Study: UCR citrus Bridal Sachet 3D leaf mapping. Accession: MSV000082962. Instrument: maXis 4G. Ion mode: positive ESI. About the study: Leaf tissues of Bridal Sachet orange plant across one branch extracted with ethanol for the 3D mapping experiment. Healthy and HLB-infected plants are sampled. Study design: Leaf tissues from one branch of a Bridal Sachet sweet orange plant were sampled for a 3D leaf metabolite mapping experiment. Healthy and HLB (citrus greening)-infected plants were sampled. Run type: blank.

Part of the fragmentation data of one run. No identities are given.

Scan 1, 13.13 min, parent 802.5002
1. 802.5002 999
2. 799.8558 34
3. 799.5469 66
4. 799.4437 37
5. 790.9100 38
6. 757.4739 35
7. 729.4067 56
8. 569.3070 32
9. 551.2925 53
10. 463.2525 41
11. 350.1515 31
12. 245.1054 37
13. 212.1347 36
14. 199.0964 53
15. 184.8836 31
16. 183.1013 52
17. 169.0756 30
18. 121.0679 43

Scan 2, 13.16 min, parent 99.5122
1. 98.0068 474
2. 97.0097 999
3. 88.0035 186
4. 87.0053 288
5. 78.9954 164

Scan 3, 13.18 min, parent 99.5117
1. 98.0075 201
2. 97.0081 999
3. 88.0053 222
4. 78.9965 130

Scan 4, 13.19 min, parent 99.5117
1. 98.0064 176
2. 97.0086 999
3. 96.9844 67
4. 93.9976 52
5. 88.0031 235

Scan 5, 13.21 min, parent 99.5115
1. 98.0062 328
2. 97.0084 999
3. 88.9991 84
4. 88.0029 352
5. 78.9972 152

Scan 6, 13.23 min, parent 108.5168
1. 98.0126 999
2. 97.0120 59
3. 96.0095 56
4. 89.0093 64
5. 88.0055 64
6. 87.9212 51

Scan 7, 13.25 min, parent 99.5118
1. 98.0073 319
2. 97.0638 41
3. 97.0088 999
4. 96.9760 35
5. 89.0022 21
6. 88.1102 22
7. 88.0036 234
8. 87.0044 32
9. 78.9994 31

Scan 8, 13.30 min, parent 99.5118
1. 98.0063 430
2. 97.0087 908
3. 96.0082 317
4. 92.9474 279
5. 88.0047 124
6. 87.0029 999
7. 74.9393 129

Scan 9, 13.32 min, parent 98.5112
1. 97.0073 458
2. 96.0079 547
3. 88.0053 191
4. 87.0275 89
5. 87.0035 999
6. 86.0046 210

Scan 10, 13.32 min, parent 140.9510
1. 140.9507 999
2. 131.9690 112
3. 128.9387 78
4. 125.9724 60
5. 116.9733 73

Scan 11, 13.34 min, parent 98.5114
1. 97.0090 550
2. 96.0076 994
3. 95.9436 87
4. 90.0266 100
5. 88.9522 36
6. 88.0036 123
7. 87.1088 84
8. 87.0043 999
9. 86.0074 246

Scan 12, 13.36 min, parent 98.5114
1. 97.0087 154
2. 96.0090 999
3. 95.0105 105
4. 90.9463 37
5. 88.0076 55
6. 87.0037 764

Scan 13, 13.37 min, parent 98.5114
1. 97.0100 314
2. 96.0081 936
3. 95.0089 124
4. 90.9454 144
5. 88.0224 84
6. 87.0039 999
7. 79.9843 70
8. 77.9980 90

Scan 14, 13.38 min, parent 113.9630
1. 113.9631 999
2. 111.0216 101
3. 108.9567 379
4. 108.0086 116
5. 103.0102 166
6. 100.9425 252
7. 100.0066 272
8. 90.9471 101

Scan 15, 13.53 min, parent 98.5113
1. 97.0109 79
2. 96.0086 650
3. 88.0094 127
4. 87.0034 999
5. 78.0000 241

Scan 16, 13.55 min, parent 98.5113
1. 97.0064 83
2. 96.1151 38
3. 96.0083 999
4. 95.0066 42
5. 90.9867 38
6. 90.9430 48
7. 89.9496 21
8. 87.0037 909
9. 86.0044 94
10. 79.0204 38
11. 77.9963 30
12. 76.9985 44

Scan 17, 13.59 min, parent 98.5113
1. 97.0101 102
2. 96.0085 885
3. 95.0092 55
4. 94.9864 21
5. 90.9456 32
6. 89.9407 26
7. 88.9515 33
8. 88.0059 47
9. 87.0765 31
10. 87.0024 999
11. 77.9932 38

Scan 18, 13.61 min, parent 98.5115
1. 97.0072 64
2. 96.0086 999
3. 95.0077 41
4. 92.9469 21
5. 90.9473 73
6. 87.0385 25
7. 87.0037 890
8. 86.0040 23

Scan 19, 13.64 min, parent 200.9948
1. 196.9976 106
2. 183.9551 123
3. 182.0206 97
4. 177.9802 461
5. 177.9510 127
6. 176.9700 999
7. 174.9771 106
8. 160.9697 106
9. 159.9665 347
10. 159.9407 123
11. 158.9606 377
12. 149.9808 89
13. 135.9436 110
14. 131.9749 343
15. 128.9488 216
16. 106.9427 85
17. 102.9441 85
18. 91.9380 135

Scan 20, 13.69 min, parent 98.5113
1. 97.0073 217
2. 96.0084 982
3. 95.0088 111
4. 87.0028 999

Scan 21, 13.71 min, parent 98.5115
1. 97.0074 73
2. 96.0088 569
3. 90.9473 98
4. 88.0045 71
5. 87.0038 999
6. 86.0073 117

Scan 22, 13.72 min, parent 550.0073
1. 538.4933 104
2. 537.9786 95
3. 527.5127 170
4. 527.4724 127
5. 526.9928 999
6. 526.5110 157
7. 518.4739 173
8. 414.2500 127
9. 402.3833 111
10. 386.7505 95
11. 385.7917 101
12. 371.7755 88
13. 336.8634 88
14. 299.0555 98
15. 245.9403 101
16. 149.0123 88
17. 133.9641 264
18. 115.9616 163

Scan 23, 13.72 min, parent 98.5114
1. 97.0073 68
2. 96.0094 772
3. 95.0101 77
4. 93.0188 52
5. 90.9476 112
6. 87.0027 999
7. 77.9985 107

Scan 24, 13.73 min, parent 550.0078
1. 537.9802 133
2. 536.9952 137
3. 526.9874 999
4. 526.5060 300
5. 510.2769 120
6. 484.3506 150
7. 436.4703 141
8. 433.8252 116
9. 418.7742 150
10. 407.7766 189
11. 360.9302 137
12. 210.9129 120
13. 202.1024 141
14. 151.9768 214
15. 149.0131 163
16. 133.9696 167
17. 113.9662 133
18. 85.0628 146

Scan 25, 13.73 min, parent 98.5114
1. 97.0098 40
2. 96.0087 999
3. 95.0087 36
4. 90.9469 24
5. 89.0097 39
6. 88.0040 31
7. 87.0029 557
8. 77.9981 36
9. 77.0035 47

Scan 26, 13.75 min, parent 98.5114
1. 97.0083 111
2. 96.0097 527
3. 90.9436 47
4. 87.0035 999

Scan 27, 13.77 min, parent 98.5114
1. 96.0094 108
2. 95.0118 65
3. 90.9469 140
4. 87.9984 89
5. 87.0036 999
6. 86.0028 72

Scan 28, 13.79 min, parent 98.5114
1. 96.1329 49
2. 96.0093 999
3. 90.9488 240
4. 87.1114 81
5. 87.0023 934

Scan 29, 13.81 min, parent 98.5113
1. 97.0019 173
2. 96.0078 999
3. 95.0094 178
4. 87.0005 514
5. 86.0079 149
6. 77.9981 230

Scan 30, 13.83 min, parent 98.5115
1. 96.0076 832
2. 95.0062 132
3. 90.9384 48
4. 87.0040 999

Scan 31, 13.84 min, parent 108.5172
1. 97.9500 110
2. 96.0094 584
3. 90.9491 102
4. 89.8643 140
5. 87.0041 999
6. 82.9959 89

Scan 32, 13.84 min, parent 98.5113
1. 97.0092 100
2. 96.0076 733
3. 90.9476 85
4. 88.0032 130
5. 87.0037 999
6. 86.0093 130

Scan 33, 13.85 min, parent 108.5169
1. 105.0140 393
2. 99.0173 156
3. 98.0148 181
4. 96.0094 999
5. 95.9904 237
6. 95.0117 162
7. 90.9435 175
8. 90.9037 81
9. 87.0029 993
10. 86.0040 375
11. 77.9980 194

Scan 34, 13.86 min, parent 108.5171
1. 105.0143 422
2. 96.0079 396
3. 87.0040 999

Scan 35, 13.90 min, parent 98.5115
1. 96.0096 382
2. 90.9502 181
3. 87.0035 999

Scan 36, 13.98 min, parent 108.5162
1. 100.9431 373
2. 99.0223 445
3. 98.0020 325
4. 96.0091 999
5. 93.0209 385
6. 90.9025 241
7. 87.0018 638
8. 82.9949 265

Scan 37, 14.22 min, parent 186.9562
1. 186.9563 283
2. 181.9502 999
3. 179.9667 135
4. 173.9782 149
5. 165.9830 130
6. 164.9700 144
7. 163.9647 159
8. 160.9616 149
9. 159.9709 197
10. 146.9629 514
11. 141.9569 279
12. 128.9497 687
13. 127.0772 120
14. 121.9650 216
15. 118.9608 139
16. 116.9503 120
17. 116.0010 125
18. 106.9492 154

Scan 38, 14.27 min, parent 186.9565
1. 181.9497 999
2. 177.0421 86
3. 171.0663 80
4. 169.9792 86
5. 169.0117 78
6. 163.9388 341
7. 163.1203 142
8. 160.9625 75
9. 159.9727 92
10. 146.9622 178
11. 144.9898 94
12. 129.0905 78
13. 128.9476 161
14. 123.9442 125
15. 119.9493 86
16. 118.9417 128
17. 81.0703 125
18. 74.9525 75

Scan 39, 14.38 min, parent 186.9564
1. 186.9579 471
2. 181.9514 999
3. 173.9657 112
4. 164.0149 117
5. 163.9426 117
6. 163.1104 145
7. 157.1684 154
8. 153.9529 65
9. 148.9931 89
10. 146.9564 252
11. 145.9336 126
12. 145.0994 89
13. 136.9532 135
14. 135.9461 257
15. 128.9460 140
16. 123.9417 61
17. 112.9528 103
18. 74.9501 103

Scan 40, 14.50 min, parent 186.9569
1. 186.9535 161
2. 181.9496 999
3. 177.9739 116
4. 171.1473 96
5. 163.9384 301
6. 163.1142 157
7. 160.9954 89
8. 159.9688 202
9. 155.9548 130
10. 146.9629 260
11. 143.0777 113
12. 141.9524 154
13. 118.9273 137
14. 117.9837 116
15. 117.9378 99
16. 105.9326 110
17. 102.9702 89
18. 84.9585 161

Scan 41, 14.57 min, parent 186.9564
1. 183.0777 87
2. 181.9505 999
3. 176.9690 227
4. 165.9887 161
5. 165.0306 91
6. 163.9452 157
7. 163.1131 128
8. 163.0287 95
9. 149.0542 120
10. 146.9619 277
11. 145.9576 91
12. 145.9288 182
13. 145.1077 83
14. 136.9529 111
15. 131.9675 153
16. 128.9488 272
17. 106.9879 91
18. 105.9378 95

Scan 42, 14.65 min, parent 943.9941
1. 943.9930 999
2. 918.2266 104
3. 829.0153 84
4. 807.9899 99
5. 791.6392 89
6. 724.6063 129
7. 722.7604 178
8. 566.7269 84
9. 565.9639 69
10. 478.0211 104
11. 378.8015 119
12. 168.9752 99
